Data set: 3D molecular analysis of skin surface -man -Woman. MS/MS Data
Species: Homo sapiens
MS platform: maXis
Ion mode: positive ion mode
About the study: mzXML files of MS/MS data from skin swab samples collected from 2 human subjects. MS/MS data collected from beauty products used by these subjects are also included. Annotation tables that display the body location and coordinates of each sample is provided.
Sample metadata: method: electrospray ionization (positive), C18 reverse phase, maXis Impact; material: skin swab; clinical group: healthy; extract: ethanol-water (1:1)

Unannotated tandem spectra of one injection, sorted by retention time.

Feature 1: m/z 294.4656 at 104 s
160.1323 (100), 274.2219 (61), 121.0828 (33), 209.9445 (33), 228.9887 (32), 156.0302 (31), 143.1251 (29), 180.1445 (28), 257.2397 (28), 228.8321 (27)

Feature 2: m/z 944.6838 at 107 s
494.2912 (100), 781.8341 (88), 316.9005 (77), 749.7710 (77), 744.6915 (70), 622.9320 (68), 862.7418 (67), 905.7128 (67), 780.8442 (54), 494.7336 (51)

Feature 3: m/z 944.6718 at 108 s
833.8661 (100), 651.3576 (98), 389.3010 (96), 442.9501 (96), 318.9927 (85), 224.9686 (83), 435.7151 (76), 855.3923 (76), 480.9958 (72), 430.8574 (65)

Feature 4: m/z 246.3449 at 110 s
183.9960 (100), 176.9511 (85), 212.1460 (85), 225.1414 (83), 201.0742 (80), 192.1341 (71), 232.0627 (65), 216.1315 (62), 126.0424 (52), 188.0035 (48)

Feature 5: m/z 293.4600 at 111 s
160.1302 (100), 139.0391 (51), 148.0503 (34), 291.0973 (34), 277.0517 (33), 116.1082 (32), 162.1422 (30), 273.2196 (30), 235.0395 (27), 140.1085 (25)

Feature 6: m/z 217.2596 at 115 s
128.9855 (100), 165.0176 (68), 136.0479 (57), 174.9964 (57), 138.9078 (56), 177.0572 (52), 154.1419 (51), 173.0117 (51), 162.9006 (49), 184.1015 (49)

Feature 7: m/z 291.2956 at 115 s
160.1358 (100), 123.0431 (56), 273.2180 (50), 119.0486 (35), 158.1218 (34), 135.0427 (32), 139.0434 (31), 165.0533 (31), 209.9468 (30), 102.0910 (29)

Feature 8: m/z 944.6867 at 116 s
568.0169 (100), 513.8130 (91), 858.5783 (82), 291.1009 (77), 459.9087 (77), 324.0728 (73), 566.9553 (61), 778.8479 (59), 861.0518 (59), 449.0172 (52)

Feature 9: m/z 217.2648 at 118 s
197.1324 (100), 80.9828 (98), 215.0969 (96), 155.9671 (94), 144.0806 (93), 175.9597 (91), 193.0117 (91), 170.9968 (89), 178.8720 (87), 120.0313 (85)

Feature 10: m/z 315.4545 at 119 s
216.1252 (100), 313.0711 (98), 233.7778 (95), 221.0314 (79), 230.8878 (79), 255.9442 (71), 293.0583 (71), 293.9206 (62), 126.9573 (60), 135.0052 (60)

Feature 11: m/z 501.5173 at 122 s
300.9404 (100), 415.2709 (88), 328.0880 (86), 370.1990 (71), 479.0629 (71), 325.9473 (69), 498.5167 (67), 338.0911 (65), 434.8002 (65), 414.2605 (63)

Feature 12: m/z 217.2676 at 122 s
183.0952 (100), 159.1485 (98), 174.9871 (93), 205.0170 (91), 199.9496 (84), 196.9201 (82), 199.0981 (82), 174.9503 (69), 215.1814 (31)

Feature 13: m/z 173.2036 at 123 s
171.1093 (100), 163.0345 (88), 157.9985 (78), 171.1023 (73), 134.9427 (71), 112.9589 (64), 134.0682 (64), 104.9914 (56), 156.0217 (56)

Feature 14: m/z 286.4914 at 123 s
193.9913 (100), 151.0814 (67), 163.0447 (61), 172.8096 (55), 185.0738 (52), 262.0208 (52), 225.2184 (48), 144.0826 (45), 266.9062 (45), 228.9750 (44)

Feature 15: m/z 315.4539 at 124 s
209.0791 (100), 178.0638 (56), 281.1008 (56), 241.0425 (48), 227.0913 (47), 197.0820 (45), 147.8586 (43), 313.1588 (43), 212.1627 (42), 273.0911 (42)

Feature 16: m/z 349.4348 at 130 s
185.0805 (100), 186.0845 (31), 154.0616 (23), 330.9985 (22), 220.0707 (20), 153.0537 (17), 272.8838 (16), 219.9615 (16), 266.8831 (15), 202.1525 (14)

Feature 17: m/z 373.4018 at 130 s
256.9824 (100), 359.1280 (100), 258.9924 (98), 299.0380 (89), 355.1314 (80), 156.0811 (76), 292.9556 (67), 173.0762 (62), 353.0536 (56), 281.1018 (33)

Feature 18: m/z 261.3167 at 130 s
221.0369 (100), 117.0248 (86), 259.1077 (86), 207.1387 (76), 199.0923 (59), 246.0347 (52), 186.9241 (47), 221.7947 (10)

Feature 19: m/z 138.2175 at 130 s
114.0099 (100), 120.9746 (100), 121.0358 (98), 122.0351 (93), 136.1098 (90), 121.9744 (85), 106.0212 (17)

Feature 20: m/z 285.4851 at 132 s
283.1572 (100), 201.0054 (93), 193.1299 (87), 117.0890 (78), 247.2341 (78), 255.0911 (73), 263.0064 (72), 168.1491 (69), 210.9440 (69), 127.1475 (67)

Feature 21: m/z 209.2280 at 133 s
96.9386 (100), 142.0215 (95), 207.0984 (75), 91.9413 (69), 150.9319 (67), 129.9875 (52), 167.9840 (43), 134.9400 (31)

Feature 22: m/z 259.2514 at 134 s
257.2414 (100), 120.0114 (47), 257.1448 (43), 170.9729 (36), 218.9681 (36), 165.0523 (34), 128.9711 (34), 165.0906 (34), 225.0508 (32), 238.0521 (32)

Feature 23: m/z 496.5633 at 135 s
281.1018 (100), 494.1766 (73), 103.0777 (61), 463.1758 (59), 241.9481 (57), 277.1033 (55), 283.1134 (55), 347.1385 (55), 148.8568 (54), 432.1320 (54)

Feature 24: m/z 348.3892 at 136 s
185.0794 (100), 153.0546 (24), 255.2725 (17), 346.0014 (17), 125.0877 (16), 184.9707 (16), 250.0987 (16), 142.0620 (15), 187.0845 (15), 307.2751 (15)

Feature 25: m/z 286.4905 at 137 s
145.1207 (100), 180.9665 (100), 143.1168 (94), 217.0237 (81), 265.2475 (77), 123.1152 (75), 260.0500 (75), 131.0036 (66), 268.9803 (64), 193.9966 (57)

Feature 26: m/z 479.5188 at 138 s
281.0994 (100), 227.0896 (85), 281.0685 (69), 270.9515 (67), 339.0169 (63), 153.0562 (60), 264.0985 (60), 285.1625 (60), 307.2648 (57), 178.0610 (56)

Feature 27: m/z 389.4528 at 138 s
228.9748 (100), 349.1803 (78), 360.1278 (73), 223.0528 (68), 324.9886 (66), 99.9270 (64), 303.1253 (64), 225.0779 (63), 342.9367 (61), 131.0469 (58)

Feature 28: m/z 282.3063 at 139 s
265.2508 (100), 221.0881 (57), 265.1791 (51), 187.9810 (46), 263.0940 (46), 155.9942 (45), 274.0287 (45), 192.0755 (38), 219.0625 (38), 220.9334 (35)

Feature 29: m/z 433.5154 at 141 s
102.0543 (100), 184.0116 (98), 133.9300 (91), 120.0901 (87), 187.8857 (87), 193.9829 (87), 302.1322 (87), 156.0614 (80), 235.0447 (76), 335.1854 (76)

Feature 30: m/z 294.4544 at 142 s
160.1343 (100), 171.9945 (36), 257.2442 (35), 142.1191 (33), 100.1161 (31), 101.0579 (29), 255.2315 (25), 259.2072 (25), 255.2537 (16), 276.0052 (16)
